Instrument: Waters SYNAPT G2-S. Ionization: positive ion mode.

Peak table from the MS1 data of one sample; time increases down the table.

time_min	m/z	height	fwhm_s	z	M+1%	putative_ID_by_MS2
3.61	317.136	1.1e4	17	1	20
3.61	201.126	9.5e3	17	-	-
3.61	115.054	8.1e3	25	-	-
3.61	409.130	7.6e3	21	2	47
3.61	128.061	7.2e3	21	-	-
3.61	171.116	7.1e3	17	-	-
3.61	129.069	6.6e3	21	-	-
3.61	394.031	6.6e3	21	1	21
3.61	131.085	6.3e3	25	-	-
3.61	438.118	6.2e3	21	1	45
3.61	303.088	4.6e3	17	-	-
3.61	255.136	4.4e3	21	-	-
3.61	183.116	3.5e3	21	-	-
3.61	295.150	3.4e3	20	-	-
3.61	319.060	3.3e3	17	-	-
3.61	419.098	3.2e3	37	-	-
3.61	399.159	2.9e3	17	-	-
3.61	141.069	2.9e3	17	-	-
3.61	235.110	2.8e3	21	-	-
3.61	247.130	2.8e3	20	-	-
3.61	187.111	2.6e3	29	-	-
3.61	207.099	2.4e3	17	-	-
3.61	143.084	2.4e3	17	-	-
3.69	103.054	2.3e4	13	-	-
3.69	417.112	1.5e4	17	-	-
3.69	259.092	9.5e3	17	-	-
3.69	275.126	8.0e3	29	-	-
3.69	354.225	4.6e3	20	-	-
3.69	233.115	4.2e3	21	-	-
3.69	189.090	3.0e3	25	-	-
3.69	118.064	2.9e3	21	-	-
3.69	193.120	2.7e3	17	-	-
3.75	245.113	9.2e4	12	1	13
3.75	205.121	3.4e4	17	1	13
3.75	163.075	1.7e4	12	-	-	C10H11O2+
3.75	443.125	1.4e4	29	1	17
3.75	273.074	1.4e4	17	-	-
3.75	416.188	9.2e3	20	-	-
3.75	261.078	8.2e3	17	-	-
3.75	418.134	7.9e3	25	-	-
3.75	452.072	6.5e3	25	1	35
3.75	321.114	5.2e3	25	-	-
3.75	107.049	4.7e3	12	-	-
3.75	119.085	4.1e3	29	-	-
3.75	267.095	4.1e3	17	-	-
3.75	481.126	3.9e3	17	-	-
3.75	201.048	3.8e3	25	-	-
3.75	147.080	3.2e3	29	-	-
3.75	355.170	2.6e3	20	-	-
3.83	624.199	3.0e3	20	1	30
3.89	369.149	6.4e4	17	-	-
3.89	177.126	4.3e4	17	1	12
3.89	833.274	1.2e4	17	1	36
3.89	335.146	4.6e3	25	-	-
3.89	141.017	3.3e3	40	-	-
4.03	435.122	1.0e6	25	1	18
4.03	395.130	2.1e5	17	1	17
4.03	191.106	1.6e5	17	1	12
4.03	847.254	1.1e5	17	1	38
4.03	377.120	3.0e4	17	1	19
4.03	226.048	3.0e4	17	2	23
4.03	359.109	2.1e4	17	1	20
4.03	317.067	2.1e4	17	1	15
4.03	509.158	1.3e4	21	1	25
4.03	391.067	1.2e4	20	1	16
4.03	173.095	1.1e4	33	1	14
4.03	331.115	9.3e3	20	1	20
4.03	638.180	8.4e3	20	2	120
4.03	432.114	8.1e3	25	2	45
4.03	457.104	7.7e3	37	1	17
4.03	265.103	6.9e3	17	1	13
4.03	303.120	6.7e3	17	-	-
4.03	495.179	6.3e3	20	1	26
4.03	349.125	6.1e3	20	-	-
4.03	159.037	6.1e3	20	-	-
4.03	433.076	5.9e3	20	-	-
4.03	328.209	5.2e3	32	-	-
4.03	203.045	4.9e3	20	-	-
4.03	507.077	4.2e3	37	-	-
4.03	358.046	4.1e3	25	-	-
4.03	469.059	3.9e3	20	-	-
4.03	313.104	3.6e3	20	-	-
4.03	229.052	3.5e3	20	-	-
4.03	141.018	3.3e3	25	-	-
4.03	430.029	3.2e3	20	-	-
4.03	418.113	2.9e3	25	-	-
4.03	355.112	2.8e3	25	-	-
4.03	402.036	2.7e3	25	-	-
4.03	467.057	2.5e3	44	-	-
4.03	333.128	2.5e3	25	-	-
4.03	409.143	2.5e3	17	-	-
4.03	133.064	2.5e3	17	-	-
4.17	369.149	1.3e6	17	1	14	C16H26NaO8+
4.17	293.145	3.1e5	13	-	-
4.17	311.146	7.7e4	17	-	-
4.17	135.116	2.4e4	21	-	-
4.17	265.142	2.0e4	17	-	-
4.17	797.246	1.8e4	25	1	50
4.17	193.119	1.8e4	24	-	-
4.17	812.210	1.7e4	32	-	-
4.17	107.085	1.5e4	17	-	-
4.17	153.126	1.5e4	20	-	-
4.17	781.277	1.2e4	24	-	-
4.17	247.131	1.1e4	17	-	-
4.17	400.078	8.7e3	45	-	-
4.17	275.126	7.9e3	17	-	-
4.17	295.149	5.0e3	17	-	-
4.17	231.136	4.1e3	29	-	-
4.17	105.069	4.0e3	17	-	-
4.17	257.115	3.6e3	20	-	-
4.17	229.121	3.4e3	17	-	-
4.17	217.042	3.3e3	37	2	26
4.17	202.066	3.2e3	20	-	-
4.17	505.235	3.2e3	21	-	-
4.17	118.064	3.0e3	21	-	-
4.17	199.020	2.9e3	21	-	-
4.17	219.137	2.7e3	36	-	-
4.23	259.092	1.6e5	13	1	12
4.23	271.163	1.1e5	13	-	-
4.23	429.169	1.0e5	17	1	42
4.23	219.100	9.4e4	13	1	13	C13H15O3+
4.23	275.057	6.0e4	17	1	12
4.23	177.126	2.4e4	13	-	-
4.23	451.091	2.2e4	37	1	21
4.23	130.049	2.2e4	13	-	-
4.23	245.113	2.2e4	17	-	-
4.23	254.137	2.1e4	13	-	-
4.23	145.100	2.0e4	29	1	13
4.23	163.074	1.4e4	17	-	-
4.23	129.066	1.2e4	17	-	-
4.23	125.095	1.1e4	13	-	-
4.23	849.238	1.0e4	13	-	-
4.23	237.110	7.3e3	13	-	-
4.23	466.052	6.9e3	32	-	-
4.23	107.049	4.8e3	17	-	-
4.23	291.029	4.7e3	13	-	-
4.23	223.072	3.9e3	37	-	-
4.23	119.085	3.6e3	17	-	-
4.23	223.131	3.3e3	28	-	-
4.23	205.121	3.1e3	17	-	-
4.23	261.078	2.9e3	25	-	-
4.23	253.153	2.6e3	33	-	-
4.23	292.035	2.6e3	33	-	-
4.23	115.039	2.5e3	17	-	-
4.31	286.199	6.0e3	24	-	-
4.37	193.061	3.0e4	12	-	-
4.37	385.117	2.0e4	25	-	-
4.37	391.131	1.7e4	12	1	19
4.37	184.056	1.6e4	37	-	-
4.37	431.119	6.4e3	33	-	-
4.37	445.144	4.3e3	33	-	-
4.37	172.975	4.1e3	17	-	-
4.37	401.084	3.3e3	45	-	-
4.37	403.086	2.5e3	33	-	-
4.50	407.164	6.9e3	25	-	-
4.50	409.144	6.0e3	16	1	18
4.50	433.107	4.9e3	12	-	-
4.50	233.113	4.7e3	23	-	-
4.50	479.114	3.3e3	16	-	-
4.50	211.132	3.1e3	20	-	-
4.56	291.118	2.4e3	21	-	-
4.70	268.908	4.3e3	98	-	-
4.70	385.144	2.4e3	16	-	-
4.78	421.143	6.1e4	15	1	20
4.78	303.084	2.6e4	15	1	16
4.78	501.095	1.1e4	20	-	-
4.78	245.113	6.4e3	12	-	-
4.78	177.126	4.8e3	15	-	-
4.78	325.065	3.7e3	12	-	-
4.78	219.058	3.1e3	15	-	-
4.83	286.199	1.1e6	16	1	14
4.83	403.132	8.9e3	20	1	20
4.83	449.173	7.3e3	20	-	-
4.83	159.116	6.7e3	16	-	-
4.83	249.108	4.7e3	16	-	-
4.83	443.124	3.3e3	20	-	-
4.89	267.118	2.2e4	15	-	-
4.89	283.083	3.1e3	15	-	-
4.89	180.101	2.7e3	20	-	-
5.11	265.141	3.2e3	13	-	-
5.17	463.153	8.3e4	13	-	-
5.17	479.119	1.1e4	16	-	-
5.17	247.131	6.3e3	25	1	19
5.17	113.963	3.7e3	219	-	-
5.24	190.932	3.8e3	105	-	-
5.24	497.137	2.8e3	20	-	-
5.30	170.059	2.4e4	12	-	-
5.30	299.125	3.4e3	23	-	-
5.36	421.143	2.6e5	20	1	18
5.36	363.141	5.0e4	20	1	18
5.36	159.116	4.5e4	20	1	12
5.36	286.199	3.4e4	12	1	17
5.36	443.125	9.3e3	20	1	25
5.36	377.087	7.8e3	20	1	18
5.36	403.133	6.9e3	20	-	-
5.36	437.111	5.8e3	23	-	-
5.36	400.123	5.7e3	15	-	-
5.36	210.053	4.7e3	23	-	-
5.36	452.072	4.5e3	15	1	34
5.36	308.183	3.6e3	28	-	-
5.36	345.131	3.3e3	20	1	23
5.36	327.120	3.2e3	15	-	-
5.36	281.115	3.2e3	33	-	-
5.36	359.077	2.5e3	20	-	-
5.44	371.164	1.4e4	20	1	17
5.44	328.209	6.8e3	28	1	24
5.44	195.911	3.3e3	96	-	-
5.50	330.224	1.5e4	16	-	-
5.50	137.987	3.3e3	137	-	-
5.58	310.199	7.3e4	16	-	-
5.58	407.164	3.1e3	35	-	-
5.63	345.185	2.5e3	40	-	-
5.71	245.113	1.9e4	12	-	-
5.71	307.113	1.1e4	15	-	-
5.71	267.119	9.9e3	23	-	-
5.71	298.199	7.3e3	15	-	-
5.71	369.149	3.8e3	15	-	-
5.71	207.100	2.6e3	49	-	-
5.77	519.215	7.5e4	20	-	-	C25H36NaO10+
5.77	341.118	2.4e3	20	-	-
5.83	330.225	1.2e5	12	1	34
5.83	288.215	2.6e4	15	1	14
5.83	469.200	1.9e4	20	-	-
5.83	463.153	8.9e3	15	1	22
5.83	450.172	7.9e3	20	-	-
5.83	489.244	6.9e3	33	-	-
5.83	389.227	6.6e3	29	-	-
5.83	283.203	3.8e3	37	-	-
5.83	253.193	3.7e3	20	-	-
5.83	423.161	2.7e3	24	-	-
5.91	287.123	2.0e4	25	-	-
5.91	477.168	7.4e3	13	-	-
5.91	293.136	6.9e3	20	-	-
5.91	180.101	6.7e3	17	-	-
5.91	372.235	4.4e3	15	-	-
5.91	247.131	4.4e3	12	-	-
5.91	229.121	3.6e3	29	-	-
5.91	201.126	2.8e3	20	-	-
5.91	165.090	2.8e3	29	-	-
5.91	435.158	2.4e3	53	-	-
5.97	313.217	1.8e5	17	1	11
5.97	308.183	1.7e5	17	-	-
5.97	253.142	2.1e4	12	-	-
5.97	249.110	1.1e4	17	-	-
5.97	275.123	7.1e3	20	-	-
5.97	385.143	3.8e3	20	-	-
5.97	499.210	3.8e3	17	-	-
6.05	245.113	2.9e5	13	-	-
6.05	159.116	2.4e5	13	1	11
6.05	163.075	1.4e5	13	-	-	C10H11O2+
6.05	205.121	1.4e5	17	-	-
6.05	145.064	5.7e4	17	-	-
6.05	464.188	3.6e4	25	-	-
6.05	402.282	2.0e4	24	-	-
6.05	455.184	2.0e4	17	1	22
6.05	119.085	1.9e4	29	-	-
6.05	131.085	1.8e4	17	-	-
6.05	147.080	1.1e4	22	-	-
6.05	486.171	9.3e3	29	-	-
6.05	247.092	6.3e3	17	-	-
6.05	135.080	3.7e3	37	-	-
6.05	187.110	3.5e3	22	-	-
6.05	413.172	2.4e3	25	-	-
6.11	419.128	2.6e4	17	-	-
6.11	331.224	2.3e4	17	-	-
6.11	288.157	1.3e4	12	-	-
6.11	282.110	1.2e4	22	-	-
6.11	379.135	5.9e3	20	-	-
6.11	507.254	5.2e3	41	1	41
6.11	349.235	5.0e3	17	-	-
6.11	175.111	4.3e3	17	-	-
6.11	310.139	3.5e3	16	-	-
6.11	449.175	3.0e3	20	-	-
6.11	351.139	2.8e3	24	-	-
6.11	133.101	2.8e3	49	-	-
6.11	147.116	2.6e3	74	-	-
6.11	263.125	2.5e3	51	-	-
6.19	565.257	1.4e5	16	-	-
6.19	171.079	2.7e4	24	-	-
6.19	457.200	2.6e4	12	-	-
6.19	291.118	1.1e4	24	-	-
6.19	409.143	6.3e3	16	-	-
6.19	297.165	5.7e3	20	-	-
6.19	223.168	3.3e3	20	-	-
6.25	310.199	2.8e6	17	1	17	C17H28NO4+
6.25	259.093	2.4e6	12	-	-
6.25	191.105	6.2e5	17	-	-	C12H15O2+
6.25	145.101	2.0e5	17	-	-
6.25	117.069	1.2e5	17	1	11
6.25	177.126	7.9e4	17	-	-
6.25	365.118	6.1e4	17	-	-
6.25	251.126	5.3e4	20	-	-
6.25	115.054	3.2e4	25	-	-
6.25	329.209	2.2e4	16	-	-
6.25	155.085	2.0e4	17	-	-
6.25	358.256	1.7e4	17	1	23
6.25	273.108	1.5e4	34	1	15
6.25	128.061	1.4e4	17	-	-
6.25	121.101	1.4e4	17	-	-
6.25	189.089	1.1e4	17	-	-
6.25	199.020	1.1e4	25	1	22
6.25	129.069	1.1e4	25	-	-
6.25	143.085	9.9e3	25	-	-
6.25	411.159	9.8e3	17	1	22
6.25	149.095	9.2e3	21	-	-
6.25	105.069	6.4e3	25	-	-
6.25	533.230	6.2e3	24	1	36
6.25	299.198	6.1e3	24	-	-
6.25	167.106	4.6e3	25	-	-
6.25	168.080	3.9e3	16	-	-
6.25	118.065	3.8e3	25	-	-
6.25	317.208	3.4e3	21	-	-
6.25	152.061	3.3e3	16	-	-
6.25	153.069	3.3e3	12	-	-
6.25	354.224	2.8e3	20	-	-
6.25	323.181	2.8e3	17	-	-
6.25	185.131	2.6e3	17	-	-
6.25	269.188	2.5e3	46	-	-
6.25	425.175	2.4e3	25	-	-
6.31	300.215	1.9e5	12	1	16
6.31	505.236	1.1e4	16	-	-
6.31	241.142	1.1e4	12	-	-
6.31	271.204	1.0e4	21	-	-
6.31	253.194	9.8e3	20	-	-
6.31	237.109	5.9e3	20	-	-
6.31	398.251	5.4e3	24	-	-
6.31	233.115	4.5e3	16	-	-
6.31	123.116	4.1e3	25	-	-
6.31	151.111	2.7e3	46	-	-
6.31	531.200	2.5e3	37	-	-
6.39	336.215	6.8e4	20	-	-
6.39	367.134	2.3e4	17	1	18
6.39	389.116	5.1e3	25	-	-
6.39	476.187	4.1e3	29	-	-
6.39	204.085	3.6e3	29	-	-
6.45	330.225	4.1e4	24	-	-
6.45	356.241	4.0e4	12	1	22
6.45	413.175	2.5e4	17	1	20
6.45	503.221	1.5e4	20	-	-
6.45	287.199	1.3e4	17	-	-
6.45	549.262	1.2e4	20	1	35
6.45	435.194	1.0e4	17	1	24
6.45	453.205	5.8e3	22	-	-
6.45	237.145	3.5e3	17	-	-
6.45	349.196	3.5e3	20	-	-
6.45	201.163	3.3e3	17	-	-
6.45	400.265	3.0e3	13	-	-
6.45	437.174	2.8e3	37	-	-
6.45	481.200	2.6e3	24	-	-
6.45	397.180	2.4e3	17	-	-
6.45	338.137	2.4e3	25	-	-
6.53	439.190	9.7e3	24	-	-
6.53	465.244	8.0e3	29	-	-
6.53	177.090	7.4e3	25	-	-
6.53	529.257	7.3e3	34	-	-
6.53	535.245	7.2e3	20	1	30
6.53	275.161	4.9e3	20	-	-
6.53	391.206	4.5e3	22	-	-
6.53	351.178	2.7e3	17	-	-
6.53	293.171	2.5e3	34	-	-
6.59	314.230	4.8e5	12	1	16
6.59	338.230	7.6e4	12	-	-
6.59	567.199	7.2e4	17	1	24
6.59	159.116	2.3e4	17	-	-	C12H15+
6.59	451.189	1.9e4	16	-	-
6.59	163.074	1.9e4	24	-	-
6.59	205.121	1.7e4	20	-	-
6.59	255.157	1.7e4	12	-	-
6.59	344.240	1.6e4	25	-	-
6.59	117.069	8.3e3	17	-	-
6.59	353.154	5.1e3	22	-	-
6.59	277.139	4.6e3	17	-	-
6.59	326.230	4.4e3	16	-	-
6.59	583.167	4.4e3	20	-	-
6.59	279.157	3.8e3	17	-	-
6.59	483.215	3.4e3	20	-	-
6.59	245.114	3.0e3	29	-	-
6.59	465.169	3.0e3	20	-	-
6.59	589.182	2.9e3	20	-	-
6.59	153.127	2.4e3	16	-	-
6.67	295.149	1.4e4	24	-	-
6.67	459.215	1.4e4	20	-	-
6.67	430.291	4.7e3	20	-	-
6.67	317.133	3.3e3	20	-	-
6.73	358.256	7.0e4	17	1	19
6.73	355.260	3.0e4	17	1	26
6.73	391.132	9.3e3	17	1	25
6.73	373.270	7.8e3	17	-	-
6.73	235.167	2.5e3	34	-	-
6.73	151.075	2.4e3	12	-	-
6.79	591.308	9.3e3	20	-	-
6.79	219.173	8.7e3	20	-	-
6.79	165.090	7.8e3	25	-	-
6.79	386.287	5.6e3	37	-	-
6.79	487.225	5.4e3	15	-	-
6.79	435.195	5.1e3	15	-	-
6.79	607.303	3.8e3	20	-	-
6.79	495.216	3.3e3	29	-	-
6.79	412.281	2.8e3	44	-	-
6.87	403.133	6.5e4	17	1	18
